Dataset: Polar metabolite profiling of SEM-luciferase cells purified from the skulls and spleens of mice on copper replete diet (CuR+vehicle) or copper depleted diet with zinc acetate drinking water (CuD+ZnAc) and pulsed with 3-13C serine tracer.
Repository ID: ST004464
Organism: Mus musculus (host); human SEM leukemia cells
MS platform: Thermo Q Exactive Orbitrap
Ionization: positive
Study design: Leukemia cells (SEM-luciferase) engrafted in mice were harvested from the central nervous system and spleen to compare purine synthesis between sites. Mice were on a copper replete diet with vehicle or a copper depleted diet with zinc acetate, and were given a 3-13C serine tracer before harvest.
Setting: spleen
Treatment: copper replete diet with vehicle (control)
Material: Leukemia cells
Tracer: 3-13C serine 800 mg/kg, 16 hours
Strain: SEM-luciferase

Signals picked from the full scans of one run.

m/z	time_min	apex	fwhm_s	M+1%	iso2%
547.093	6.35	3.3e5	15	-	-
326.071	6.35	3.2e5	20	-	-
211.167	6.35	3.1e5	29	-	-
156.149	6.35	3.0e5	84	-	-
442.338	6.35	2.4e5	73	-	-
370.149	6.35	2.3e5	43	-	-
283.165	6.35	2.1e5	97	-	-
186.075	6.35	2.1e5	20	-	-
182.072	6.35	1.9e5	12	-	-
450.144	6.35	1.9e5	12	-	-
380.318	6.35	1.9e5	76	-	-
432.362	6.35	1.7e5	16	-	-
224.055	6.35	1.6e5	8	-	-
200.127	6.35	1.6e5	9	-	-
658.475	6.35	1.5e5	12	-	-
796.510	6.35	1.4e5	21	-	-
299.150	6.35	1.4e5	12	-	-
144.101	6.35	1.2e5	9	-	-
446.130	6.35	1.1e5	10	-	-
103.038	6.35	1.1e5	8	-	-
146.081	6.37	7.8e5	18	-	-
301.041	6.37	5.6e5	22	-	-
256.086	6.37	4.1e5	20	-	-
367.031	6.37	4.0e5	21	-	-
302.232	6.37	3.8e5	77	-	-
459.048	6.37	3.4e5	21	-	-
518.223	6.37	3.3e5	86	-	-
461.332	6.37	3.2e5	84	-	-
300.190	6.37	3.2e5	84	-	-
185.164	6.37	2.5e5	58	-	-
201.050	6.37	2.4e5	13	-	-
506.224	6.37	2.4e5	68	-	-
783.541	6.37	2.2e5	45	-	-
159.148	6.37	2.0e5	76	-	-
180.101	6.37	2.0e5	67	-	-
366.281	6.37	1.9e5	29	-	-
196.096	6.37	1.3e5	58	-	-
370.313	6.37	1.3e5	9	-	-
371.040	6.37	1.3e5	13	-	-
324.276	6.37	1.3e5	17	-	-
289.239	6.37	1.2e5	9	-	-
234.093	6.39	4.5e5	51	-	-
402.108	6.39	2.6e5	10	-	-
389.012	6.39	2.2e5	29	-	-
144.138	6.39	1.9e5	75	-	-
118.090	6.39	1.7e5	21	-	-
228.055	6.39	1.6e5	12	-	-
294.106	6.39	1.6e5	73	-	-
216.193	6.39	1.5e5	38	-	-
162.104	6.41	4.6e5	18	-	-
144.065	6.41	3.5e5	21	-	-
156.101	6.41	1.8e5	24	-	-
162.008	6.41	1.7e5	20	-	-
135.101	6.41	1.5e5	26	-	-
102.091	6.41	1.3e5	16	-	-
382.323	6.41	1.2e5	9	-	-
326.058	6.43	1.6e5	15	-	-
193.001	6.43	1.4e5	36	-	-
161.091	6.45	6.6e5	15	-	-
245.188	6.45	1.8e5	75	-	-
388.235	6.45	1.8e5	114	-	-
282.123	6.45	1.4e5	35	-	-
463.062	6.46	8.4e5	5	-	-
97.076	6.46	8.3e5	3	-	-
122.071	6.46	8.2e5	5	-	-
262.084	6.46	8.2e5	21	-	-
137.082	6.46	6.9e5	14	-	-
154.097	6.46	6.1e5	13	-	-
136.086	6.46	5.8e5	13	-	-
151.097	6.46	5.4e5	12	-	-
410.051	6.46	5.3e5	13	-	-
165.086	6.46	4.7e5	9	-	-
166.097	6.46	4.7e5	5	-	-
125.070	6.46	4.1e5	70	-	-
193.108	6.46	3.8e5	6	-	-
165.113	6.46	3.7e5	13	-	-
115.086	6.46	3.1e5	14	-	-
141.065	6.46	3.1e5	23	-	-
113.070	6.46	2.9e5	39	-	-
125.082	6.46	2.8e5	22	-	-
126.102	6.46	2.7e5	31	-	-
207.122	6.46	2.3e5	18	-	-
162.121	6.46	2.2e5	22	-	-
167.081	6.46	2.1e5	46	-	-
294.072	6.46	2.0e5	65	-	-
129.102	6.46	1.8e5	24	-	-
184.107	6.46	1.7e5	20	-	-
162.167	6.46	1.7e5	12	-	-
128.953	6.46	1.6e5	16	-	-
456.891	6.46	1.6e5	24	-	-
274.095	6.46	1.5e5	8	-	-
632.936	6.46	1.4e5	22	-	-
186.112	6.46	1.3e5	20	-	-
182.164	6.48	5.2e5	76	-	-
198.075	6.48	4.0e5	18	-	-
428.059	6.48	3.8e5	21	-	-
814.902	6.48	3.1e5	10	-	-
426.346	6.48	2.7e5	77	-	-
329.034	6.48	2.6e5	16	-	-
435.194	6.48	2.5e5	90	-	-
